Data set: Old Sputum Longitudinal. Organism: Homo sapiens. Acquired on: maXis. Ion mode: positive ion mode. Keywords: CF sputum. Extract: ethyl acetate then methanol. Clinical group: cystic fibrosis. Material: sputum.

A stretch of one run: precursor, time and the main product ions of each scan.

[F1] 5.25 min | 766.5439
104.068:21
164.001:22
184.067:53
226.944:19
270.966:21
312.176:24
313.259:18
327.913:25
332.748:24
354.280:22
354.325:21
434.775:22
437.190:100
438.190:24
439.208:29
453.177:23
514.212:21
525.156:19
560.779:28
709.517:20
726.496:19
762.443:21

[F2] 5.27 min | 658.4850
58.000:9
172.841:8
193.107:9
241.097:17
242.100:9
243.110:9
244.258:100
245.267:25
265.119:9
303.172:11
359.255:9
388.902:8
404.114:11
435.094:9
437.189:37
438.191:13
475.208:8
478.183:8
489.817:8
521.142:10
535.736:9
655.123:9

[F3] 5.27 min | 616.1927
110.062:83
164.914:83
219.124:80
262.034:67
280.889:85
317.127:74
341.151:74
344.887:67
386.106:100
399.989:94
401.953:80
437.193:74
460.090:81
488.167:74
499.783:87
504.339:98
515.295:70
529.125:80
544.103:87
557.146:72
599.502:74
614.333:91

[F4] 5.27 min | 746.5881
119.078:25
156.979:24
184.067:66
204.082:35
323.039:25
323.107:46
327.153:28
341.305:28
348.949:27
437.196:77
438.195:26
450.910:30
516.479:28
543.825:32
562.065:35
584.775:28
595.213:27
605.548:82
606.551:100
617.740:33
669.840:33
695.020:41

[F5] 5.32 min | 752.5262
90.970:19
120.070:13
247.942:14
289.122:20
295.107:19
339.137:17
363.292:13
383.129:18
414.171:20
424.925:17
437.192:100
438.201:15
440.001:19
545.623:15
573.491:14
598.125:16
608.553:19
620.250:17
629.780:14
647.285:14
723.836:15
746.421:15

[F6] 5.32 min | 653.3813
208.929:9
221.125:10
241.096:43
242.095:11
305.675:12
312.186:11
338.097:20
349.180:10
350.177:10
364.984:11
377.155:10
432.857:16
436.864:11
437.193:100
438.195:26
439.217:8
456.003:15
488.849:10
505.140:10
549.454:11
595.160:11
616.935:9

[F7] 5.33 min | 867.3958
453.166:100
454.168:22
455.164:11
456.171:6

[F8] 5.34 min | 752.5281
120.076:9
136.069:7
137.127:10
141.102:11
265.077:7
283.229:10
283.755:8
286.169:9
325.167:9
362.286:8
363.279:7
390.855:8
431.000:10
437.192:100
438.201:20
439.194:14
443.283:9
453.163:8
526.749:8
537.317:7
551.812:10
570.797:9

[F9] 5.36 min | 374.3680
102.086:60
109.866:83
119.010:46
119.080:53
133.091:32
137.020:57
149.016:54
185.026:51
260.323:27
284.294:43
289.873:62
292.902:57
295.188:60
302.306:35
312.321:100
313.336:33
314.300:51
331.341:27
333.158:41

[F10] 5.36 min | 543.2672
97.060:18
114.022:19
130.153:18
240.172:19
245.168:14
259.057:16
302.064:17
314.002:22
316.928:22
319.789:20
326.129:18
349.287:17
409.865:18
410.196:16
437.190:100
438.191:56
439.201:30
440.201:16
459.126:20
460.461:17
485.261:17
503.098:14

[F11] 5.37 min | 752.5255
119.084:10
175.114:12
243.141:11
253.103:14
340.288:11
363.278:11
383.210:11
392.319:11
437.189:100
438.190:49
439.196:30
440.194:11
442.387:11
453.160:11
466.328:12
521.147:10
607.120:12
607.532:10
620.517:12
639.206:10
683.081:11
749.255:15

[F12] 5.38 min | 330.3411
87.038:64
106.081:78
118.930:45
123.108:84
174.990:80
209.106:64
213.081:73
241.159:75
249.055:73
268.299:75
286.879:40
295.191:100
303.178:45
312.320:100
313.329:98
320.191:87
